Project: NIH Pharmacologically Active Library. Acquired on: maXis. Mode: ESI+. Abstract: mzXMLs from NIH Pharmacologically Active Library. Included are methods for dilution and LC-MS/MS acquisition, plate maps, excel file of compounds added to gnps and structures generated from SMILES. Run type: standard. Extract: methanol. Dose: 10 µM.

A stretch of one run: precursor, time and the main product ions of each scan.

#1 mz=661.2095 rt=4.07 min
5-25% at m/z 200.069; 194.038; 244.093; 266.998; 572.299.
>25% at m/z 319.160; 151.033; 260.109; 320.172; 311.030.

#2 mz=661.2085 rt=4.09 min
5-25% at m/z 203.096; 424.981; 93.059; 343.048.
>25% at m/z 151.034; 319.167; 226.084; 159.045; 258.111; 311.035.

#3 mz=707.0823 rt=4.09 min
5-25% at m/z 139.978; 131.060; 300.985; 273.040; 299.024; 214.058.
>25% at m/z 248.047; 365.033; 290.003; 333.009.

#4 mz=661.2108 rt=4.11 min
5-25% at m/z 311.032; 229.106; 313.016.
>25% at m/z 151.031; 319.158; 200.065; 258.111; 244.088; 194.038; 259.117.

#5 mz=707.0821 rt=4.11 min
>25% at m/z 248.047; 365.032; 366.027; 333.009; 290.004; 131.057; 216.020; 214.058; 334.009; 139.978.

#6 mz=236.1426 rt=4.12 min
5-25% at m/z 176.920; 125.122; 216.948; 126.857; 122.932; 136.080; 234.223.
>25% at m/z 142.123; 136.049; 124.112.

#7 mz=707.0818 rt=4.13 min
5-25% at m/z 139.978; 250.039; 273.044.
>25% at m/z 248.045; 290.005; 365.035; 333.009; 214.059; 366.041; 249.042.

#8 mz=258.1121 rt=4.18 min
>25% at m/z 130.067; 172.040; 228.102; 145.030; 198.051; 153.061; 200.069; 226.088; 211.057; 180.060.

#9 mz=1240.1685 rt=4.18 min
5-25% at m/z 260.127; 321.174; 228.098; 200.075; 227.085; 1082.349; 248.034.
>25% at m/z 319.162; 320.170; 258.109.

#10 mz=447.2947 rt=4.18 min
5-25% at m/z 90.029; 154.030; 357.885; 150.098; 403.189; 126.842; 289.726; 113.991; 148.989.
>25% at m/z 447.289.

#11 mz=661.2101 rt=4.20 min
5-25% at m/z 226.087; 235.997; 259.119; 228.100; 244.100.
>25% at m/z 151.033; 319.163; 200.068; 258.107; 268.022.

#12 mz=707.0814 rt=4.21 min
5-25% at m/z 139.978; 214.059; 131.058; 216.022; 299.019; 366.042.
>25% at m/z 248.048; 365.036; 333.008; 290.002.
